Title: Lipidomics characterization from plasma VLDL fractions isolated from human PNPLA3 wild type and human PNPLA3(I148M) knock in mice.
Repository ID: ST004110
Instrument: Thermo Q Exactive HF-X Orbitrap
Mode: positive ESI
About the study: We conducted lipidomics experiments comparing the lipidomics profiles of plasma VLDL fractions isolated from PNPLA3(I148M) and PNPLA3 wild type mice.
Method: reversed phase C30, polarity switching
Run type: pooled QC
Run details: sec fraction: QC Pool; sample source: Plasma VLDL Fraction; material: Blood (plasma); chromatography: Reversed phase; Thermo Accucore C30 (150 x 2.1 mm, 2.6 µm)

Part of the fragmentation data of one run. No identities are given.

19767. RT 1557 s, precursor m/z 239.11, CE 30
        Mass          int
       54.34           62
       55.85           64
       57.40           56
       57.43           52
       58.85           61
       63.70           60
       66.28           57
       68.37           54
       68.84           62
       84.80           61
      135.55           55
      189.82           62
      198.98           52
      223.22           67
      224.54          100

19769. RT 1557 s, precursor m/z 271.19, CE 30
        Mass          int
       54.95           42
       56.55           37
       56.95           42
       66.16           44
       74.92           39
       78.05           38
       81.68           41
       96.35           41
      115.26           42
      223.82          100
      225.10           54

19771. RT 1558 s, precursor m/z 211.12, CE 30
        Mass          int
       55.78           81
       57.90           76
       58.33          100
       59.17           77
       60.43           70
       61.54           80
       63.01           81
       65.52           71
       65.52           88
       68.22           78
       71.04           79
       71.52           76
       73.86           73
       74.01           80
       79.11           75
       90.51           76
       91.51           75
      102.58           72
      122.05           78
      147.63           81
      160.40           72
      161.69           80
      183.00           77

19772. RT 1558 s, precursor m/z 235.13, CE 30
        Mass          int
       54.53           56
       62.91           50
       63.01           57
       63.52           57
       66.06           50
       66.10           51
       68.77           45
       68.79           47
       68.85           57
       74.32           51
       92.88           53
      117.26           72
      142.73           60
      173.15           56
      186.27           49
      189.38           52
      215.58           59
      224.64          100
      225.09           82

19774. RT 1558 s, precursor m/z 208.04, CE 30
        Mass          int
       51.98           75
       53.87           91
       56.09           85
       68.07           88
       68.18           90
       80.84           92
      106.46          100
      111.96           89
      162.35           92
      162.57           86
      176.13           99
      193.74           94

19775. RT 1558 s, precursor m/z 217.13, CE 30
        Mass          int
       58.08           67
       58.44           79
       63.56           78
       66.17           86
       68.58           65
       74.81           86
      115.26          100
      124.91           74
      132.52           74
      195.49           70

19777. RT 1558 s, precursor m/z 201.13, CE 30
        Mass          int
       56.16           99
       59.36           74
       62.84           89
       62.94           82
       65.48           88
       68.07          100
       74.05           90
       77.84           78
       80.73           86
      114.92           90
      185.81           79
      188.25           92

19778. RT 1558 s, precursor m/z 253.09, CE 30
        Mass          int
       50.16           36
       57.91           35
       62.86           42
       73.99           42
       84.27           37
       98.80           42
      119.24           39
      123.86           39
      135.28           38
      145.56           43
      149.53           49
      152.36           34
      191.34           37
      224.89          100
      229.11           43

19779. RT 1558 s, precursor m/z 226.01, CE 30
        Mass          int
       51.89           95
       55.58           95
       66.05           72
       68.62           87
       68.73          100
       68.77           85
       71.62           93
       84.76           86
       89.26           75
      216.61           75
      218.88           94

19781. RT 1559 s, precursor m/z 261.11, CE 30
        Mass          int
       62.88           50
       62.89           56
       63.06           52
       64.87           44
       68.11           54
       71.00           55
       74.12           49
       74.82           48
       77.29           54
       78.59           44
       79.09           45
       87.66           45
      103.84           49
      119.23           53
      181.53           52
      191.43           50
      203.18           49
      224.97          100
      224.98           94

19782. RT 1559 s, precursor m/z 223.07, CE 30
        Mass          int
       54.50           90
       63.46           74
       63.49           90
       63.49          100
       74.76           89
       78.65           71
       85.55           93
       93.56           65
       98.07           67
       99.90           89
      103.04           84
      115.27           74
      118.00           74
      124.68           75
      126.09           75
      151.69           78
      170.77           75
      219.80           75

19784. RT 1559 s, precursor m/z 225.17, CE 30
        Mass          int
       61.22           35
       62.95           42
       68.15           34
       70.99           39
       94.61           36
      115.26           31
      115.96           37
      117.46           32
      141.96           35
      162.89           36
      184.96           37
      189.73           35
      214.85           38
      225.55          100
      225.56           41

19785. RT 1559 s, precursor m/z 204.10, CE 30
        Mass          int
       52.33           66
       55.78           72
       58.84           64
       58.85          100
       63.51           72
       63.59           70
       68.88           74
       71.29           78
      110.69           74
      114.29           70
      115.25           64
      125.25           67
      127.86           74
      154.14           69
      186.40           78

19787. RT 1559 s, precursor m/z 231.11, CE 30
        Mass          int
       55.78           43
       63.03           51
       68.29           45
       69.69           41
       71.06           52
       71.11           43
       75.20           49
       75.72           43
       77.45           55
       80.78           42
       92.73           50
      136.86           37
      175.39           55
      223.92          100
      224.27           42

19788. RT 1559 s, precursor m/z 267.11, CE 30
        Mass          int
       53.03           27
       53.78           26
       54.10           28
       56.65           27
       57.78           27
       62.78           33
       65.34           29
       65.74           34
       66.64           27
       66.91           29
       66.91           29
       92.72           37
      112.59           32
      129.23           32
      142.94           33
      164.86           36
      174.60           43
      217.27           39
      224.91          100

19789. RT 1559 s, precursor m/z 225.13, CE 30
        Mass          int
       60.52           21
       62.38           23
       62.75           22
       65.34           17
       65.38           21
       65.39           19
       65.71           22
       66.52           20
       67.07           22
       70.13           23
       70.89           22
       70.98           22
       87.82           20
       97.41           25
      132.85           24
      150.55           21
      194.95           24
      222.85          100

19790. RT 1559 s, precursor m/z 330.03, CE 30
        Mass          int
       52.61           29
       52.93           31
       53.67           33
       60.37           37
       62.85           34
       65.37           33
      100.61           32
      111.89           40
      115.09           33
      115.26           31
      116.69           30
      140.90           33
      141.50           42
      188.69           33
      202.48           30
      210.25           31
      224.83          100
      235.47           40
      251.40           33
      301.49           47

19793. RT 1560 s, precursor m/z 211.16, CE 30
        Mass          int
       60.74           67
       64.64           75
       65.44           88
       68.23           85
       72.57          100
       77.32           80
       77.33           84
       80.76           77
       81.85           93
      151.06           81
      156.69           78

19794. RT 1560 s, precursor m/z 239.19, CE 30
        Mass          int
       50.47           48
       54.56           44
       59.61           40
       62.07           40
       62.67           45
       62.94           44
       68.10           49
       76.06           37
       78.62           38
       78.91           38
       85.03           39
      151.06           42
      209.14           42
      224.16          100
      224.17           45

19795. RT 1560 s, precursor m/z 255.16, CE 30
        Mass          int
       60.43           17
       62.84           22
       65.31           21
       66.61           20
       88.42           20
      102.20           22
      128.17           21
      142.30           22
      145.18           24
      150.89           21
      160.75           24
      173.45           24
      192.87           21
      195.98           20
      212.35           22
      222.66          100
      240.75           20

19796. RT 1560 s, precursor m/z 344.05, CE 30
        Mass          int
       50.21           28
       51.18           27
       54.01           34
       55.09           30
       58.19           27
       58.61           28
       60.51           28
       61.39           28
       62.70           32
       62.72           34
       65.29           27
       65.31           26
       65.32           35
       65.38           32
       70.95           36
       91.04           34
      158.07           30
      175.68           33
      222.75          100
      263.21           34
      301.15           33
      301.50           57

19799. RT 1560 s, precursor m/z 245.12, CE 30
        Mass          int
       50.98           41
       52.64           47
       53.32           43
       55.31           42
       62.95           43
       63.28           49
       67.99           49
       68.10           53
       83.69           45
       89.03           49
       92.47           45
      102.10           46
      104.65           43
      126.08           45
      135.07           42
      145.94           43
      168.77           45
      189.22           44
      221.29           49
      224.39           63
      224.40          100

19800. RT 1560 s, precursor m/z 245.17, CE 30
        Mass          int
       58.32           50
       58.80           42
       59.43           42
       65.98           51
       79.10           44
       80.05           49
       81.57           57
       98.81           60
      131.41           59
      137.82           50
      148.58           65
      160.64           46
      171.68           50
      174.59           46
      196.31           50
      224.39          100
      225.08           58

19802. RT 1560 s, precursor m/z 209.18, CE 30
        Mass          int
       57.84           69
       63.07          100
       65.46           80
       65.58           74
       65.59           74
       65.61           72
       68.18           71
       68.30           75
       71.17           76
       72.79           72
       74.14           77
       75.34           66
       77.40           76
       80.98           92
       98.79           78
      101.63           69
      104.08           80
      119.45           77
      125.16           76
      145.89           80
      159.54           74

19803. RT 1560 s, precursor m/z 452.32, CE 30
        Mass          int
       53.81           27
       61.19           30
       66.02           29
       66.08           33
       68.83           36
       68.93           33
       76.27           32
       79.97           27
       81.61           34
       84.78           28
      113.20           29
      117.28           29
      119.82           27
      120.88           27
      135.18           31
      201.38           30
      221.54           65
      221.55          100
      225.09           33
      280.49           34
      293.46           29
      301.49           47
      317.45           29
      336.96           38
      387.69           28

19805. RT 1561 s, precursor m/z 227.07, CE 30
        Mass          int
       60.31           60
       61.11           64
       61.23           56
       63.50           77
       63.56           70
       78.20           60
       87.71           62
      114.72           60
      137.38           70
      222.86           63
      224.85          100
      224.87           63
      225.09           86

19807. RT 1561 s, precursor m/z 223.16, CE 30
        Mass          int
       63.02           77
       65.53           92
       65.59           93
       66.09           74
       76.82           94
      107.47           77
      120.14           85
      123.04           91
      126.05          100
      140.47           82
      175.14           91

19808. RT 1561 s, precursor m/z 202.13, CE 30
        Mass          int
       50.47           75
       56.68           99
       61.11           94
       63.53           98
       68.71           82
       68.80          100
       74.89           95
       85.06           77
       91.87           85
      108.56           90
      116.96           86
      129.24           94
      141.63           85

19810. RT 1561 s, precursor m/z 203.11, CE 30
        Mass          int
       59.01           77
       62.93           92
       66.91           89
       68.31           75
       70.77          100
       70.98           84
       71.02           80
       76.98           94
       87.77           81
      102.27           94
      105.87           73
      106.15           78
      128.92           79
      129.28           87
      135.41           85
      150.40           80
      164.15           80
      179.18           88
      186.20           84

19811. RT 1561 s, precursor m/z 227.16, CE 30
        Mass          int
       51.75           47
       54.86           46
       62.95           41
       68.13           62
       84.36           45
      133.42           53
      134.74           50
      144.24           43
      146.75           48
      173.28           45
      181.58           55
      222.47           55
      224.68          100
